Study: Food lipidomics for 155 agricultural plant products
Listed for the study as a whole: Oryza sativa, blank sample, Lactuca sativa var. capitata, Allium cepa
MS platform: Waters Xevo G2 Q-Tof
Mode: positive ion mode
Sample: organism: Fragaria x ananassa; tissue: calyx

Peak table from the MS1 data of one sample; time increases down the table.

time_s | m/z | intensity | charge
411 | 624.597 | 4.2e2 | -
411 | 612.590 | 4.2e2 | 1
411 | 635.594 | 4.1e2 | -
411 | 151.122 | 3.4e2 | -
411 | 886.736 | 3.3e2 | -
411 | 909.258 | 1.1e3 | -
411 | 480.516 | 8.1e2 | -
411 | 543.483 | 6.2e2 | -
411 | 427.377 | 5.5e2 | -
411 | 748.607 | 4.8e2 | -
411 | 616.599 | 4.8e2 | -
411 | 714.497 | 4.6e2 | -
411 | 597.591 | 4.0e2 | -
411 | 855.704 | 3.4e2 | -
411 | 279.162 | 3.3e2 | -
412 | 906.264 | 1.8e3 | -
412 | 149.020 | 1.3e3 | -
412 | 575.577 | 1.2e3 | 1
412 | 147.929 | 8.2e2 | -
412 | 681.617 | 7.0e2 | -
412 | 608.605 | 6.2e2 | -
412 | 948.281 | 5.8e2 | -
412 | 535.418 | 5.6e2 | -
412 | 616.629 | 5.2e2 | -
412 | 602.594 | 4.6e2 | -
412 | 720.733 | 4.2e2 | -
412 | 724.663 | 3.6e2 | -
412 | 637.621 | 9.7e2 | 1
412 | 760.719 | 8.7e2 | -
412 | 840.700 | 6.4e2 | -
412 | 719.739 | 5.3e2 | -
412 | 171.147 | 4.4e2 | -
412 | 911.268 | 4.4e2 | -
412 | 410.378 | 4.0e2 | -
412 | 535.529 | 3.5e2 | -
413 | 623.605 | 1.3e3 | -
413 | 575.565 | 1.3e3 | 1
413 | 759.718 | 1.1e3 | -
413 | 169.134 | 8.3e2 | -
413 | 425.376 | 7.4e2 | -
